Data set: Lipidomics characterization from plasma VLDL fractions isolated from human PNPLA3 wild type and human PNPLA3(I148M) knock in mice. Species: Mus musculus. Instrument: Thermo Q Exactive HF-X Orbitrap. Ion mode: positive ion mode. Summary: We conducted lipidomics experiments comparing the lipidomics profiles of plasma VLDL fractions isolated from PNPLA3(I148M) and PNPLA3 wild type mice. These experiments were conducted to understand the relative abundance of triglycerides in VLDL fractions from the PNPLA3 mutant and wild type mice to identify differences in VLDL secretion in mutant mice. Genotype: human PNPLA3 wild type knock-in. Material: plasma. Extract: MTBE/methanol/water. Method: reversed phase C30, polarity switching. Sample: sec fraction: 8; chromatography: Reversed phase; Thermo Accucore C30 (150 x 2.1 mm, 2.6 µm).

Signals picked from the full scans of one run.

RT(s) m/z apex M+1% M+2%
802 240.1898 1.0e5 - -
802 264.1810 1.0e5 - -
802 283.0704 9.5e4 - -
804 338.1078 2.0e5 - -
804 536.6135 1.5e5 - -
804 219.0858 1.3e5 - -
804 682.5410 1.2e5 - -
804 306.0312 1.1e5 - -
804 321.1664 9.9e4 - -
805 541.4508 1.6e5 - -
805 248.1240 1.5e5 - -
805 321.2035 1.3e5 - -
805 343.2242 1.2e5 - -
805 356.9092 1.0e5 - -
805 337.1602 9.5e4 - -
806 235.1300 2.2e5 - -
806 364.3052 1.1e5 - -
807 241.0695 1.1e5 - -
807 270.1559 1.0e5 - -
807 730.6843 9.8e4 - -
807 245.1607 1.0e5 - -
807 207.1492 9.9e4 - -
808 262.1130 2.0e5 - -
808 252.1809 1.8e5 - -
808 328.2846 9.7e4 - -
809 790.5893 1.5e5 - -
809 248.0454 1.3e5 - -
809 228.1455 1.2e5 - -
809 235.1915 1.0e5 - -
810 256.0868 1.6e5 - -
810 378.3211 1.1e5 - -
810 665.5994 1.1e5 - -
810 208.1331 1.1e5 - -
811 733.5484 2.5e5 - -
811 280.1760 1.3e5 - -
811 251.1253 1.2e5 - -
812 668.6178 2.2e5 - -
812 242.0347 1.8e5 - -
812 295.2128 1.1e5 - -
812 343.0449 9.9e4 - -
813 710.5608 2.0e5 - -
813 203.1503 1.2e5 - -
813 238.1659 1.2e5 - -
813 365.1925 9.7e4 - -
814 263.1495 1.0e5 - -
815 568.5670 1.2e5 - -
815 224.8978 1.1e5 - -
815 286.2375 1.1e5 - -
815 494.4763 1.3e5 - -
816 366.1393 1.3e5 - -
816 228.1168 1.3e5 - -
816 211.1440 1.2e5 - -
816 629.5032 1.1e5 - -
816 595.5231 1.1e5 - -
816 281.2334 9.4e4 - -
816 230.1751 9.1e4 - -
817 780.6353 3.6e5 47 -
817 218.1080 1.2e5 - -
817 235.1914 1.1e5 - -
817 275.2774 1.1e5 - -
817 212.1757 9.3e4 - -
818 221.1012 1.2e5 - -
820 381.3403 1.3e5 - -
820 226.0992 1.2e5 - -
820 311.2557 1.1e5 - -
821 254.1691 1.2e5 - -
822 208.1332 9.8e4 - -
822 321.2640 9.6e4 - -
823 333.2397 1.1e5 - -
824 378.3209 1.1e5 - -
824 335.2553 9.6e4 - -
824 240.1452 1.8e5 - -
824 405.1254 1.7e5 - -
824 407.3351 1.1e5 - -
824 241.0696 9.5e4 - -
825 222.1348 1.3e5 - -
825 321.2396 1.2e5 - -
825 240.1808 1.2e5 - -
825 364.3053 1.1e5 - -
825 309.1671 1.1e5 - -
825 520.3332 9.3e4 - -
826 704.5218 1.5e5 - -
826 239.0801 1.2e5 - -
826 291.2536 1.2e5 - -
826 476.3067 1.0e5 - -
826 293.1968 9.3e4 - -
827 716.5523 1.8e5 - -
827 216.1594 1.0e5 - -
827 248.0453 1.0e5 - -
827 222.1712 9.4e4 - -
828 730.6847 2.9e5 52 -
828 330.0312 1.2e5 - -
828 263.1865 1.0e5 - -
828 353.1931 9.5e4 - -
829 801.7202 2.1e5 - -
829 287.1824 1.1e5 - -
829 215.1755 1.1e5 - -
829 381.1495 9.2e4 - -
830 747.5237 1.0e5 - -
830 266.1384 9.9e4 - -
830 230.1750 9.4e4 - -
831 487.3607 1.2e5 - -
832 209.1648 1.2e5 - -
832 414.2695 1.2e5 - -
832 270.1558 1.2e5 - -
832 430.3641 1.1e5 - -
833 693.6872 3.7e5 - -
833 737.6439 1.5e5 - -
833 372.2801 1.1e5 - -
833 726.4628 1.1e5 - -
833 225.1605 9.4e4 - -
834 203.1503 1.1e5 - -
835 343.0449 1.2e5 - -
836 694.6907 1.8e5 - -
836 225.1961 1.1e5 - -
836 268.1021 1.0e5 - -
836 393.3347 9.9e4 - -
838 245.1720 1.8e5 - -
838 313.1166 1.3e5 - -
838 258.1560 1.2e5 - -
838 341.1568 1.1e5 - -
838 240.1705 1.1e5 - -
838 321.2642 1.1e5 - -
838 216.1594 1.0e5 - -
838 207.1492 9.5e4 - -
838 339.0514 9.0e4 - -
839 349.2348 1.0e5 - -
839 306.0313 9.3e4 - -
839 353.2295 9.3e4 - -
839 305.1572 1.2e5 - -
839 293.2087 1.1e5 - -
839 271.1879 1.0e5 - -
840 337.1378 1.3e5 - -
840 691.5990 1.2e5 - -
840 496.3849 1.1e5 - -
840 266.1384 1.0e5 - -
840 321.2036 1.0e5 - -
840 238.1660 9.8e4 - -
841 287.1826 1.1e5 - -
841 353.1931 9.3e4 - -
843 747.5665 9.4e4 - -
844 735.5743 3.2e5 - -
845 604.5513 1.3e5 - -
845 414.2697 9.1e4 - -
846 307.2489 1.3e5 - -
846 294.2277 1.0e5 - -
846 340.3324 9.1e4 - -
847 518.5146 1.5e5 - -
847 256.1906 1.2e5 - -
847 243.0193 1.2e5 - -
847 212.1394 9.3e4 - -
847 429.3188 1.2e5 - -
847 239.0801 1.2e5 - -
847 372.2802 9.4e4 - -
848 337.1607 1.1e5 - -
850 319.2242 1.0e5 - -
851 689.5243 9.8e4 - -
852 295.2491 1.3e5 - -
852 241.0696 1.2e5 - -
853 762.5919 1.8e5 - -
853 264.1811 9.6e4 - -
854 341.1114 9.3e4 - -
854 242.1610 1.2e5 - -
854 251.2230 1.1e5 - -
854 355.2454 9.3e4 - -
855 274.2013 1.5e5 - -
855 279.1572 1.2e5 - -
855 333.2397 1.1e5 - -
855 271.1878 1.1e5 - -
855 381.1494 1.1e5 - -
855 309.1672 1.0e5 - -
855 248.0454 9.2e4 - -
856 601.4719 1.5e5 - -
856 275.1465 1.2e5 - -
856 344.0470 1.1e5 - -
856 487.3610 1.1e5 - -
856 230.1751 1.1e5 - -
856 268.1020 1.1e5 - -
856 341.2299 9.9e4 - -
857 634.5408 1.3e5 - -
857 209.1648 1.3e5 - -
857 331.2090 1.2e5 - -
859 211.1440 9.7e4 - -
860 266.1475 1.2e5 - -
860 730.6825 9.3e4 - -
861 542.4266 1.7e5 - -
861 537.3950 1.6e5 - -
861 532.4397 1.1e5 - -
861 207.1492 1.0e5 - -
861 407.3350 9.8e4 - -
862 229.1047 1.2e5 - -
862 216.1594 9.7e4 - -
862 475.4629 9.7e4 - -
862 353.2295 9.3e4 - -
862 219.0859 1.1e5 - -
863 233.1536 1.2e5 - -
863 302.2335 1.1e5 - -
863 538.5393 1.0e5 - -
864 559.5179 1.9e5 - -
866 211.1440 1.3e5 - -
866 338.2175 1.0e5 - -
866 248.1868 1.0e5 - -
867 537.5357 3.1e5 - -
867 343.0448 1.0e5 - -
867 208.1331 9.4e4 - -
868 240.1808 1.2e5 - -
868 214.1801 1.2e5 - -
869 1113.9708 1.3e5 - -
869 271.1765 1.1e5 - -
869 1068.9428 3.9e5 72 -
869 343.1539 1.8e5 - -
869 224.8972 1.4e5 - -
869 335.2191 1.3e5 - -
869 302.3052 1.2e5 - -
869 246.1205 1.1e5 - -
870 1158.0116 2.9e5 82 -
870 998.8863 2.9e5 73 -
870 245.9631 2.6e5 - -
870 288.9218 2.2e5 - -
870 1096.9706 2.1e5 - -
870 245.9712 1.8e5 - -
870 246.2140 1.7e5 - -
870 1053.9281 1.5e5 69 -
870 251.4588 1.4e5 - -
870 665.4604 1.3e5 - -
870 246.2220 1.3e5 - -
870 1098.9753 1.2e5 - -
870 248.0454 1.1e5 - -
871 1041.9285 3.3e5 - -
871 1067.9436 2.3e5 - -
871 1022.9608 1.6e5 - -
871 277.2020 1.2e5 - -
871 595.5234 1.1e5 - -
872 1051.9713 2.0e5 59 -
872 1008.9505 1.6e5 - -
873 961.8912 1.7e5 - -
873 224.8959 1.3e5 - -
873 238.1658 9.9e4 - -
874 988.8976 2.6e5 - -
874 585.4771 1.4e5 - -
874 240.1898 1.2e5 - -
874 340.3321 1.1e5 - -
874 313.9961 9.9e4 - -
874 324.2020 9.5e4 - -
875 637.6247 1.1e5 - -
875 494.4760 1.1e5 - -
875 264.1809 1.0e5 - -
875 275.1168 9.8e4 - -
876 378.3209 1.3e5 - -
876 430.3641 1.1e5 - -
876 339.0514 1.1e5 - -
876 414.2695 9.4e4 - -
877 372.2801 1.2e5 - -
877 321.2641 1.1e5 - -
877 355.2452 1.0e5 - -
878 230.1751 1.3e5 - -
878 222.1347 1.2e5 - -
878 241.0695 1.1e5 - -
878 551.2408 1.0e5 - -
878 275.2773 1.0e5 - -
878 204.1239 9.5e4 - -
879 645.4982 1.2e5 - -
879 605.5986 1.2e5 - -
879 228.1455 1.1e5 - -
881 366.1394 1.3e5 - -
881 245.1360 1.3e5 - -
881 667.6620 1.1e5 - -
881 307.1877 1.0e5 - -
882 235.1915 1.2e5 - -
882 228.1167 1.1e5 - -
882 229.1046 1.1e5 - -
882 353.2296 1.0e5 - -
883 266.1383 1.1e5 - -
884 565.4805 1.1e5 - -
884 254.1691 9.4e4 - -
884 219.0858 9.3e4 - -
885 560.5250 2.3e5 - -
885 393.3336 1.2e5 - -
885 215.1754 9.9e4 - -
886 647.5587 3.1e5 45 -
886 625.5769 1.7e5 51 -
886 302.2337 1.3e5 - -
886 243.0193 1.3e5 - -
886 246.1202 9.5e4 - -
886 222.1713 9.3e4 - -
887 333.2397 1.3e5 - -
889 331.2090 1.4e5 - -
890 335.2189 9.4e4 - -
890 271.1878 9.2e4 - -
891 220.9345 1.3e5 - -
891 302.3052 1.1e5 - -
891 219.0858 1.1e5 - -
891 365.1924 1.1e5 - -
891 309.1671 1.0e5 - -
891 668.6180 9.4e4 - -
893 281.1599 9.9e4 - -
893 392.2879 9.7e4 - -
893 270.1559 9.1e4 - -
894 313.9962 1.2e5 - -
895 744.5540 2.7e5 34 -
895 294.2278 1.2e5 - -
895 240.1808 1.2e5 - -
895 226.1676 9.4e4 - -
896 251.1253 1.2e5 - -
896 233.1535 1.0e5 - -
898 585.4773 1.3e5 - -
898 381.3402 1.1e5 - -
898 212.1757 9.7e4 - -
898 344.0471 9.3e4 - -
899 241.0696 1.1e5 - -
899 211.1440 9.2e4 - -
900 429.3187 1.7e5 - -
900 532.5302 1.5e5 - -
900 487.3608 1.4e5 - -
900 747.5659 1.2e5 - -
900 302.3053 1.1e5 - -
900 311.1446 1.1e5 - -
900 667.6634 1.0e5 - -
900 786.6864 1.0e5 - -
901 203.1503 1.2e5 - -
901 224.1587 1.0e5 - -
901 341.2299 9.9e4 - -
901 227.2117 9.8e4 - -
901 281.2335 9.4e4 - -
902 335.2191 1.2e5 - -
902 744.6730 1.2e5 - -
902 291.2536 1.1e5 - -
903 513.4196 1.8e5 - -
903 364.3055 1.3e5 - -
903 233.1535 1.1e5 - -
903 208.1333 9.6e4 - -
903 305.0291 9.3e4 - -
904 812.6169 1.4e5 - -
904 263.1866 1.2e5 - -
904 249.1559 1.1e5 - -
904 272.1856 9.3e4 - -
905 295.1511 9.5e4 - -
905 210.0985 9.1e4 - -
906 337.1379 1.5e5 - -
906 229.1047 1.3e5 - -
906 216.1456 1.2e5 - -
906 294.2277 1.1e5 - -
906 665.5997 9.9e4 - -
906 337.1982 9.7e4 - -
907 392.2879 1.1e5 - -
907 313.9962 1.1e5 - -
907 327.2016 9.8e4 - -
908 275.2774 1.0e5 - -
912 254.1691 9.5e4 - -
913 474.4884 1.2e5 - -
913 1008.8675 9.6e4 - -
914 503.4937 1.0e5 - -
914 281.1600 9.3e4 - -
915 267.1929 1.2e5 - -
915 245.1361 1.2e5 - -
917 229.1046 1.3e5 - -
917 430.3644 1.0e5 - -
917 309.1671 9.7e4 - -
919 249.1465 9.8e4 - -
919 437.1932 9.3e4 - -
920 393.3339 1.3e5 - -
920 546.2856 1.1e5 - -
921 476.3067 1.3e5 - -
921 201.1234 1.2e5 - -
921 203.1503 1.2e5 - -
921 240.1808 1.1e5 - -
921 302.3053 1.0e5 - -
921 228.1456 1.3e5 - -
921 271.1764 1.3e5 - -
921 271.1878 1.1e5 - -
921 248.1504 1.1e5 - -
921 210.0852 1.0e5 - -
921 344.0470 9.9e4 - -
921 381.1496 9.6e4 - -
922 209.1648 1.4e5 - -
922 266.1475 1.2e5 - -
922 212.1757 1.1e5 - -
922 740.5785 1.0e5 - -
922 264.1811 9.9e4 - -
922 629.5027 9.3e4 - -
922 266.1384 9.2e4 - -
925 760.5793 1.2e5 - -
925 321.2641 1.1e5 - -
926 246.2427 1.4e5 - -
926 665.6001 1.2e5 - -
927 288.2178 1.0e5 - -
927 645.4985 9.9e4 - -
928 293.2086 1.3e5 - -
929 313.9961 1.1e5 - -
929 341.2299 9.8e4 - -
929 306.0313 9.7e4 - -
929 466.3753 9.4e4 - -
930 228.1168 1.2e5 - -
930 723.5149 1.1e5 - -
930 305.1572 1.1e5 - -
930 216.1594 9.7e4 - -
931 381.3404 1.1e5 - -
931 714.6592 9.5e4 - -
932 246.1203 1.3e5 - -
932 241.0696 1.2e5 - -
